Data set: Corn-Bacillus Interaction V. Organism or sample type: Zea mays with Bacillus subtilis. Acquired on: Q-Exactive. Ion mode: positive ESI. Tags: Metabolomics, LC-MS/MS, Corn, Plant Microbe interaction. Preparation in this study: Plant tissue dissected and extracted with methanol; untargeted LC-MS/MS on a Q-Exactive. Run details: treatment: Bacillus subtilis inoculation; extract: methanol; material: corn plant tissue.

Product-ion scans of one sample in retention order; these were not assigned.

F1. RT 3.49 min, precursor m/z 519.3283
BEGIN PEAKS
  107.0862:1.000
  119.0866:0.991
  89.0603:0.809
  159.1181:0.768
  175.0772:0.718
  145.1022:0.671
  135.1181:0.664
  135.0823:0.657
  123.1186:0.639
  171.1178:0.624
  447.3527:0.623
  95.0863:0.602
  133.1030:0.595
  149.1332:0.554
  239.0926:0.528
  367.0970:0.526
  338.2871:0.494
  133.0883:0.489
  93.0706:0.474
  112.9199:0.461
  149.0981:0.455
END PEAKS

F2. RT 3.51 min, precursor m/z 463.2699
BEGIN PEAKS
  463.2672:1.000
  133.0660:0.092
  89.0603:0.088
  149.0615:0.068
  177.0919:0.058
  86.0971:0.053
  153.0928:0.051
  107.0862:0.049
  151.0777:0.049
  133.1024:0.048
  109.0659:0.048
  137.0979:0.048
  347.1785:0.047
  137.0610:0.046
  143.0870:0.046
  119.0868:0.046
  95.0866:0.045
  163.0766:0.044
  87.0448:0.042
  127.0769:0.040
  165.0930:0.039
  93.0705:0.034
END PEAKS

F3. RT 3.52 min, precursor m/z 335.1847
BEGIN PEAKS
  335.1880:1.000
  319.1929:0.223
  317.1790:0.220
  81.0704:0.184
  95.0862:0.150
  145.1027:0.148
  107.0864:0.148
  133.1027:0.146
  109.1025:0.141
  93.0709:0.139
  317.1436:0.138
  317.2136:0.136
  319.1574:0.133
  277.1470:0.130
  123.1179:0.130
  121.1024:0.127
  149.0979:0.118
  97.0657:0.116
  303.0795:0.106
  135.1188:0.104
  257.1555:0.102
  109.0661:0.098
  161.0981:0.094
  102.0921:0.091
  119.0872:0.090
  318.1503:0.090
  199.1141:0.089
  105.0711:0.088
END PEAKS

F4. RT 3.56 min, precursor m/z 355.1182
BEGIN PEAKS
  137.0598:1.000
  138.0649:0.113
  109.0661:0.101
  231.0650:0.087
  90.9776:0.060
  220.9350:0.049
  355.1206:0.039
  337.1120:0.030
  308.9044:0.029
  288.9252:0.023
END PEAKS

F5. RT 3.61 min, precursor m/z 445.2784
BEGIN PEAKS
  445.2775:1.000
  93.0705:0.008
END PEAKS

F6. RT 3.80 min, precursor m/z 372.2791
BEGIN PEAKS
  150.0776:1.000
  372.2775:0.180
  151.0824:0.076
  95.0863:0.043
  355.1951:0.035
  81.0705:0.021
END PEAKS

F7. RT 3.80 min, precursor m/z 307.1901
BEGIN PEAKS
  307.1926:1.000
  81.0709:0.281
  95.0864:0.271
  119.0872:0.258
  123.0820:0.243
  291.1992:0.242
  121.0296:0.239
  133.1028:0.230
  289.1816:0.217
  109.1021:0.146
  121.1025:0.143
  273.1899:0.141
  291.1650:0.140
  193.0861:0.137
  109.0658:0.124
  107.0861:0.117
  229.1608:0.111
  135.1182:0.105
  171.1189:0.103
  173.1343:0.102
  145.1023:0.100
  97.0657:0.098
  83.0862:0.098
  273.1541:0.094
  93.0705:0.093
  161.0971:0.091
  159.1183:0.090
  99.0815:0.089
END PEAKS

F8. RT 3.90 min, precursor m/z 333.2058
BEGIN PEAKS
  333.2032:1.000
  315.2004:0.275
  95.0865:0.205
  231.1416:0.202
  121.1027:0.188
  133.1027:0.180
  109.1025:0.180
  81.0710:0.172
  107.0867:0.167
  317.2164:0.166
  269.1928:0.158
  147.0818:0.157
  317.1792:0.151
  202.1078:0.120
  315.1635:0.113
  93.0706:0.096
  119.0865:0.095
  297.1867:0.095
  123.1178:0.085
  83.0863:0.085
  131.0865:0.084
  287.2034:0.081
  123.0816:0.078
  213.1304:0.077
  187.1136:0.077
  159.1190:0.073
  157.1027:0.073
  106.0510:0.070
END PEAKS

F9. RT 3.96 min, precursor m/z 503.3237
BEGIN PEAKS
  503.3202:1.000
  95.0865:0.021
  107.0867:0.021
  189.1663:0.020
  467.3256:0.018
  119.0868:0.018
  121.1024:0.016
  217.1622:0.016
  175.1505:0.016
  457.3407:0.016
  145.1031:0.016
  173.1350:0.015
  81.0707:0.014
  201.1303:0.014
  135.1181:0.013
  135.0820:0.012
  133.1021:0.010
  157.1029:0.008
  171.1191:0.008
  447.3525:0.007
  205.1609:0.007
  93.0707:0.007
  105.0707:0.007
  147.1180:0.007
  163.1497:0.007
  123.1181:0.006
  185.1344:0.006
  177.1655:0.006
END PEAKS

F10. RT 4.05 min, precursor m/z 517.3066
BEGIN PEAKS
  517.3000:1.000
  445.2780:0.776
  446.2799:0.257
  447.2927:0.154
  107.0864:0.089
  109.1022:0.089
  121.1026:0.089
  81.0708:0.077
  95.0862:0.075
  123.1180:0.049
  140.0694:0.048
  115.0765:0.045
  119.0866:0.043
  133.1029:0.041
  123.0815:0.041
  159.1189:0.040
  145.1027:0.039
  149.0980:0.037
  175.1497:0.036
  135.0821:0.036
  201.1295:0.036
  171.1187:0.035
  189.1292:0.033
  135.1179:0.030
  121.0661:0.029
  453.3078:0.028
  93.0705:0.026
  283.1721:0.026
END PEAKS

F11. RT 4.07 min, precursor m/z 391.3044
BEGIN PEAKS
  149.0235:1.000
  167.0339:0.108
  150.0268:0.101
  319.2691:0.098
  337.2737:0.073
  81.0701:0.050
  171.1041:0.045
  95.0857:0.043
  121.1026:0.041
  109.1024:0.038
  107.0868:0.037
  374.2543:0.031
  93.0709:0.028
  172.1147:0.027
  320.2711:0.026
  123.1183:0.025
  125.0976:0.024
  89.0605:0.023
  175.1500:0.023
  135.1184:0.023
  147.1183:0.023
  119.0869:0.022
  90.9773:0.021
END PEAKS

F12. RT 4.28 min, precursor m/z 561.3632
BEGIN PEAKS
  561.3617:1.000
END PEAKS

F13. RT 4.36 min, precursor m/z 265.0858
BEGIN PEAKS
  265.0857:1.000
  87.0452:0.048
  95.0865:0.042
  109.1026:0.033
  247.1736:0.031
  187.0420:0.031
  121.1026:0.028
  174.0334:0.025
  81.0708:0.023
  123.1178:0.020
  83.0864:0.013
  135.1188:0.012
  247.0791:0.011
  87.0401:0.011
  107.0862:0.010
  93.0707:0.010
  133.1026:0.010
  250.0659:0.010
  201.1655:0.009
  149.1354:0.009
  220.9078:0.009
  131.0870:0.009
  105.0707:0.009
  195.1180:0.008
  219.1409:0.008
  128.9545:0.008
  159.1199:0.007
  137.1349:0.007
END PEAKS

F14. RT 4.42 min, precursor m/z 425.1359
BEGIN PEAKS
  425.1362:1.000
  90.9776:0.017
  250.9419:0.015
  220.9378:0.013
  105.0710:0.013
  121.1020:0.011
  95.0863:0.011
  119.0866:0.007
  409.1667:0.006
  97.0659:0.006
  159.1189:0.006
  232.9305:0.006
  109.1023:0.006
  93.0709:0.006
  175.1145:0.005
  123.1177:0.005
  201.1299:0.005
END PEAKS

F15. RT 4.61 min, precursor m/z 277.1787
BEGIN PEAKS
  277.1775:1.000
  235.1691:0.248
  166.0887:0.210
  80.9480:0.146
  107.0504:0.115
  219.1414:0.106
  105.0711:0.080
  149.0254:0.078
  95.0865:0.068
  173.1349:0.065
  81.0707:0.063
  107.0867:0.062
  91.0548:0.053
  121.1020:0.048
  233.1355:0.047
  93.0708:0.036
  217.1613:0.036
  117.0707:0.034
  261.1521:0.033
  219.0594:0.031
  236.1768:0.031
  203.1454:0.030
  233.1566:0.030
  133.0658:0.029
  163.1136:0.027
  123.1184:0.027
  119.0864:0.026
  191.0882:0.024
END PEAKS

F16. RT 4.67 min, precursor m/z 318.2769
BEGIN PEAKS
  318.2781:1.000
  300.2669:0.396
  236.1756:0.214
  301.2706:0.147
  95.0864:0.033
  123.1180:0.032
  91.0550:0.032
  301.2186:0.030
  282.2827:0.029
  170.1924:0.029
  133.1026:0.027
  107.0865:0.024
  81.0707:0.024
  300.2369:0.020
  226.2192:0.014
  301.1828:0.014
  135.0815:0.013
  121.1021:0.013
  105.0709:0.012
  109.1015:0.012
  119.0864:0.011
  147.1176:0.010
  185.1346:0.010
  83.0862:0.009
  105.0342:0.009
  80.9486:0.009
  157.1028:0.008
  97.0663:0.008
END PEAKS

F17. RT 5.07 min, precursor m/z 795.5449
BEGIN PEAKS
  795.5443:1.000
END PEAKS

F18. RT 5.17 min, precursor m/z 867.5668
BEGIN PEAKS
  867.5654:1.000
  795.5441:0.381
  796.5477:0.194
  89.0599:0.038
  797.5494:0.034
  133.0874:0.029
  147.0458:0.016
  177.1138:0.011
  184.0749:0.009
END PEAKS

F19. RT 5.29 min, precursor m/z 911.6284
BEGIN PEAKS
  911.6283:1.000
END PEAKS

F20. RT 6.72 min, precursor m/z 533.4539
BEGIN PEAKS
  533.4539:1.000
END PEAKS
